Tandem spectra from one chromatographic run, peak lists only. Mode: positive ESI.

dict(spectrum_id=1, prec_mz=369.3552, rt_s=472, peakList=[
    (93.072,57),
    (95.086,62),
    (99.047,64),
    (135.116,100),
    (147.123,52),
    (149.136,59),
    (199.144,61),
    (215.168,52),
    (257.232,55),
    (287.270,72)
])

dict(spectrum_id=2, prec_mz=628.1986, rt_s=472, peakList=[
    (167.056,21),
    (223.063,83),
    (225.037,25),
    (266.029,19),
    (285.010,21),
    (297.086,19),
    (355.066,43),
    (357.079,23),
    (371.100,100),
    (372.100,19)
])

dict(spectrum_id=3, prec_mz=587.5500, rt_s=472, peakList=[
    (184.072,11),
    (208.026,7),
    (229.916,9),
    (231.058,7),
    (299.149,13),
    (309.142,7),
    (340.169,8),
    (359.181,7),
    (506.344,7),
    (587.547,100)
])

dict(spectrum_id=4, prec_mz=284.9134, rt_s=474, peakList=[
    (140.933,25),
    (210.886,27),
    (215.895,21),
    (220.872,27),
    (243.883,22),
    (256.878,22),
    (261.898,100),
    (263.892,21),
    (283.118,35),
    (283.263,30)
])

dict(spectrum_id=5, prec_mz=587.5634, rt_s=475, peakList=[
    (87.056,80),
    (133.095,68),
    (184.079,63),
    (184.889,70),
    (300.150,100),
    (416.226,63),
    (504.917,65),
    (506.393,73),
    (540.931,68),
    (553.892,63)
])

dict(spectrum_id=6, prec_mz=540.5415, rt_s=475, peakList=[
    (171.136,19),
    (256.259,55),
    (257.263,23),
    (258.109,28),
    (270.035,20),
    (303.157,21),
    (312.292,30),
    (389.254,19),
    (538.491,22),
    (540.539,100)
])

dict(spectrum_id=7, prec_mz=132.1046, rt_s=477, peakList=[
    (81.069,19),
    (86.097,71),
    (97.011,24),
    (100.020,15),
    (115.963,15),
    (132.103,100)
])

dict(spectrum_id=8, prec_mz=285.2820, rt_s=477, peakList=[
    (85.105,6),
    (103.080,5),
    (115.968,5),
    (116.972,5),
    (117.092,6),
    (187.172,6),
    (202.846,5),
    (243.883,8),
    (261.898,24),
    (285.279,100)
])

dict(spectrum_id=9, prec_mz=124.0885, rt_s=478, peakList=[
    (123.079,9),
    (123.096,10),
    (123.116,9),
    (124.087,100)
])

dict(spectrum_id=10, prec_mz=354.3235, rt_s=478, peakList=[
    (117.073,33),
    (160.126,18),
    (184.077,41),
    (185.076,19),
    (264.270,100),
    (265.278,19),
    (313.288,25),
    (331.307,54),
    (332.306,39),
    (349.311,22)
])

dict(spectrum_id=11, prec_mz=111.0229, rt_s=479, peakList=[
    (84.997,28),
    (88.005,26),
    (97.012,69),
    (100.015,100),
    (109.023,56),
    (111.026,24)
])

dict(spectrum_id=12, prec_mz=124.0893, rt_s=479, peakList=[
    (123.080,10),
    (124.045,8),
    (124.087,100)
])

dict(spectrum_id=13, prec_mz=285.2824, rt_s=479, peakList=[
    (101.051,45),
    (115.966,29),
    (203.082,29),
    (232.883,35),
    (233.898,26),
    (261.895,100),
    (262.892,32),
    (263.894,52),
    (279.904,74),
    (285.286,93)
])

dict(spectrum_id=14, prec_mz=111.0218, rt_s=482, peakList=[
    (78.999,88),
    (88.006,64),
    (90.941,18),
    (98.958,100),
    (99.900,18),
    (108.879,10),
    (109.024,44)
])

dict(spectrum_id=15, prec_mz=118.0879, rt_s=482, peakList=[
    (118.034,5),
    (118.087,100),
    (118.334,11),
    (118.438,9)
])

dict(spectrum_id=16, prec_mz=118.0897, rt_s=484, peakList=[
    (91.054,13),
    (118.087,100)
])

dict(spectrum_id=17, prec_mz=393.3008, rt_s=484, peakList=[
    (94.012,2),
    (149.024,20),
    (150.029,3),
    (167.031,5),
    (168.038,3),
    (184.073,6),
    (262.244,4),
    (279.177,2),
    (384.326,3),
    (393.298,100)
])

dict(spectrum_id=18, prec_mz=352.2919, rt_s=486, peakList=[
    (184.074,100),
    (185.073,13),
    (258.267,11),
    (264.271,26),
    (265.267,16),
    (266.279,8),
    (273.146,8),
    (329.160,9),
    (331.302,10),
    (343.286,14)
])

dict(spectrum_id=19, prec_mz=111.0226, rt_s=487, peakList=[
    (79.005,26),
    (88.007,100),
    (97.012,25),
    (97.132,5),
    (106.017,23),
    (109.021,21)
])

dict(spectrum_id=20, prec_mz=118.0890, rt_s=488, peakList=[
    (117.961,15),
    (118.086,100),
    (118.126,25)
])

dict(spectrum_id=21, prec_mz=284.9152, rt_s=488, peakList=[
    (164.083,24),
    (203.116,23),
    (215.892,39),
    (217.873,24),
    (224.877,24),
    (228.887,40),
    (230.877,23),
    (261.896,100),
    (281.901,22),
    (283.088,26)
])

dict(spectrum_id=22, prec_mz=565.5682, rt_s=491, peakList=[
    (243.094,28),
    (276.902,29),
    (282.278,96),
    (285.261,30),
    (299.305,39),
    (300.308,35),
    (309.316,100),
    (310.316,56),
    (328.326,31),
    (350.688,42)
])

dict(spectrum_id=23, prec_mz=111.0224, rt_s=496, peakList=[
    (89.006,99),
    (97.010,100),
    (108.979,10)
])

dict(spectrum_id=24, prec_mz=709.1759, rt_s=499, peakList=[
    (184.071,74),
    (185.075,24),
    (265.166,20),
    (279.085,20),
    (369.350,27),
    (372.107,15),
    (496.260,15),
    (705.586,16),
    (706.541,24),
    (707.159,100)
])

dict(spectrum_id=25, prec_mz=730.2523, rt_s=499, peakList=[
    (166.106,5),
    (184.074,100),
    (185.079,9),
    (261.199,4)
])

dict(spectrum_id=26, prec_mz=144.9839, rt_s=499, peakList=[
    (85.042,26),
    (103.962,32),
    (121.967,100),
    (122.967,12),
    (131.961,17)
])

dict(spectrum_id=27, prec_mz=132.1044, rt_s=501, peakList=[
    (86.097,60),
    (91.010,22),
    (112.018,15),
    (132.101,100)
])

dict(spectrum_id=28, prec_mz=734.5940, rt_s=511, peakList=[
    (124.997,12),
    (147.118,6),
    (184.075,100),
    (185.083,9),
    (190.905,5),
    (289.219,6),
    (369.349,8),
    (731.523,7),
    (731.629,5),
    (732.547,17)
])

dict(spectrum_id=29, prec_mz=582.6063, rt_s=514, peakList=[
    (279.141,12),
    (281.310,26),
    (282.241,11),
    (282.278,100),
    (283.283,26),
    (299.296,23),
    (299.315,21),
    (537.543,82),
    (537.600,9),
    (538.543,43)
])

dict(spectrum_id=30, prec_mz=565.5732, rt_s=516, peakList=[
    (137.138,21),
    (197.078,23),
    (202.042,21),
    (282.279,100),
    (283.281,19),
    (310.312,82),
    (311.316,30),
    (327.330,18),
    (527.441,20),
    (565.577,61)
])

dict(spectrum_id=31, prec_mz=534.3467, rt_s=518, peakList=[
    (251.049,6),
    (281.290,16),
    (282.280,100),
    (299.307,13),
    (307.102,6),
    (308.108,5),
    (363.171,9),
    (383.187,5),
    (421.236,5),
    (475.296,16)
])

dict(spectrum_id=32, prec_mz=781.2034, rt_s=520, peakList=[
    (184.073,100),
    (223.065,41),
    (268.996,30),
    (281.052,37),
    (299.063,34),
    (357.071,31),
    (372.105,51),
    (373.099,61),
    (446.118,54),
    (447.120,49)
])

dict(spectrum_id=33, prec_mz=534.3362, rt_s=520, peakList=[
    (251.046,10),
    (253.036,6),
    (254.251,5),
    (281.293,13),
    (282.280,100),
    (299.308,5),
    (363.176,8),
    (420.234,6),
    (420.261,5),
    (475.307,10)
])

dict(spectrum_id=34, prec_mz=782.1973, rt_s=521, peakList=[
    (184.075,85),
    (185.077,12),
    (285.006,10),
    (357.064,8),
    (361.024,16),
    (371.099,8),
    (372.109,9),
    (373.096,9),
    (453.304,8),
    (782.190,100)
])

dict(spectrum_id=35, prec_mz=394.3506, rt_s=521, peakList=[
    (148.966,9),
    (225.056,11),
    (263.005,12),
    (267.030,8),
    (313.171,9),
    (323.257,4),
    (367.185,9),
    (375.160,17),
    (394.349,100)
])

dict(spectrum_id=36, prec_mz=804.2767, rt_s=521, peakList=[
    (104.108,8),
    (184.075,100),
    (203.085,6),
    (294.137,9),
    (295.144,7),
    (367.084,8),
    (369.351,21),
    (370.359,7),
    (371.112,8),
    (800.684,13)
])

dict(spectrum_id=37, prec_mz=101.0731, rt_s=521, peakList=[
    (100.078,24),
    (101.072,100)
])

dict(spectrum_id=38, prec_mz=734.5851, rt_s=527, peakList=[
    (135.116,9),
    (181.045,11),
    (184.072,100),
    (235.127,10),
    (329.242,9),
    (498.298,11),
    (519.444,12),
    (718.538,10),
    (729.069,9),
    (732.562,26)
])

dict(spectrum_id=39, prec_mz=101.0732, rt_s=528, peakList=[
    (100.078,31),
    (101.073,100)
])

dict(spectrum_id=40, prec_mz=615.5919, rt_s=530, peakList=[
    (101.073,100),
    (302.120,21),
    (332.240,32),
    (402.107,52),
    (474.441,39),
    (572.964,77),
    (579.532,55),
    (613.520,36),
    (613.754,38)
])

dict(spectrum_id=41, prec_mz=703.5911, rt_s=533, peakList=[
    (124.091,10),
    (125.082,8),
    (166.062,9),
    (167.081,6),
    (184.076,100),
    (185.075,16),
    (217.185,8),
    (271.221,7),
    (372.105,11),
    (644.010,7)
])

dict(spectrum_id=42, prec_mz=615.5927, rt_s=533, peakList=[
    (81.071,100),
    (109.064,84),
    (163.096,95),
    (179.095,60),
    (300.306,41),
    (371.299,48),
    (407.304,58),
    (413.190,56),
    (515.177,42),
    (613.392,55)
])

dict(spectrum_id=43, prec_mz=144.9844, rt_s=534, peakList=[
    (103.958,12),
    (104.050,6),
    (121.851,6),
    (121.967,100),
    (123.090,4),
    (131.959,18)
])

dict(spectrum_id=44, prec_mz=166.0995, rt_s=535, peakList=[
    (125.089,13),
    (166.096,100)
])

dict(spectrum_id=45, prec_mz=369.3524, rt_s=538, peakList=[
    (127.150,13),
    (151.156,19),
    (161.138,14),
    (205.197,17),
    (216.108,18),
    (273.260,15),
    (313.276,13),
    (367.159,15),
    (367.207,13),
    (369.351,100)
])

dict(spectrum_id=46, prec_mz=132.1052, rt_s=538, peakList=[
    (86.096,100),
    (100.958,14),
    (132.101,91)
])

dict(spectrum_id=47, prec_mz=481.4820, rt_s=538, peakList=[
    (198.177,62),
    (225.108,26),
    (226.217,100),
    (244.250,27),
    (293.169,28),
    (309.325,32),
    (311.310,27),
    (465.387,27),
    (479.242,25),
    (481.476,78)
])

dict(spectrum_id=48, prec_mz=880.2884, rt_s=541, peakList=[
    (173.133,36),
    (269.964,21),
    (285.014,23),
    (505.342,21),
    (520.266,26),
    (628.531,16),
    (751.514,22),
    (867.668,20),
    (878.287,100),
    (880.294,64)
])

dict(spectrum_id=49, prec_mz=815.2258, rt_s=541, peakList=[
    (184.074,95),
    (239.096,25),
    (299.065,19),
    (300.058,21),
    (355.071,100),
    (356.069,28),
    (429.090,19),
    (503.103,22),
    (812.600,22),
    (812.638,23)
])

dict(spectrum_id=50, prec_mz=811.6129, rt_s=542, peakList=[
    (140.048,5),
    (184.074,100),
    (186.083,5),
    (273.216,5),
    (287.134,5),
    (606.561,6),
    (736.058,6),
    (783.548,5),
    (808.587,26),
    (809.639,6)
])

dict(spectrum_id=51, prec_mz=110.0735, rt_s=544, peakList=[
    (109.074,24),
    (109.096,28),
    (110.072,100)
])

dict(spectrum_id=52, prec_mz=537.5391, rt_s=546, peakList=[
    (156.114,12),
    (164.104,10),
    (253.101,13),
    (281.301,48),
    (282.281,100),
    (283.280,29),
    (299.304,50),
    (312.330,12),
    (417.247,12),
    (535.154,11)
])

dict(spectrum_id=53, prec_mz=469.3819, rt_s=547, peakList=[
    (110.103,5),
    (123.043,13),
    (225.018,13),
    (261.219,22),
    (287.184,16),
    (321.175,17),
    (339.151,15),
    (419.378,18),
    (467.358,9),
    (469.378,100)
])

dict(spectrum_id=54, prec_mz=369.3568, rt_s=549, peakList=[
    (109.105,89),
    (133.091,71),
    (147.118,100),
    (159.121,82),
    (178.089,71),
    (217.198,87),
    (248.252,70),
    (288.281,74),
    (293.191,95),
    (367.331,93)
])

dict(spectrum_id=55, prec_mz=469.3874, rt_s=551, peakList=[
    (202.217,100),
    (242.229,53),
    (313.174,63),
    (403.980,100),
    (467.203,84),
    (467.493,52)
])

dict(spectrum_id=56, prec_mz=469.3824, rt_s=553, peakList=[
    (243.230,100),
    (293.360,80),
    (308.186,85)
])

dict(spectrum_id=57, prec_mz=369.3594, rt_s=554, peakList=[
    (133.105,100),
    (147.120,69),
    (162.144,81),
    (176.155,81),
    (185.127,66),
    (189.171,78),
    (201.163,64),
    (205.090,83),
    (299.242,84),
    (367.198,77)
])

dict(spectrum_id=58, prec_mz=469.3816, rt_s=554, peakList=[
    (101.072,19),
    (251.135,15),
    (329.181,13),
    (401.180,12),
    (407.229,21),
    (409.234,15),
    (467.188,15),
    (467.415,20),
    (467.471,27),
    (469.377,100)
])

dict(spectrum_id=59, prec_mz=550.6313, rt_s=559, peakList=[
    (194.015,16),
    (268.272,13),
    (282.279,12),
    (299.311,13),
    (305.133,10),
    (306.141,18),
    (323.160,10),
    (338.163,9),
    (385.164,9),
    (550.624,100)
])

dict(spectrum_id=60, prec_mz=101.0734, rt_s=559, peakList=[
    (100.075,20),
    (101.071,100)
])

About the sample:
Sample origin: Homo sapiens
Mass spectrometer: maXis
Preparation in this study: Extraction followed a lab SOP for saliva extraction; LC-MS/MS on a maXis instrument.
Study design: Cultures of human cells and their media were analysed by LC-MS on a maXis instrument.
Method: maXis
Material: cell culture
Study: Human cell cultures
Keywords: cell cultures, media
Accession: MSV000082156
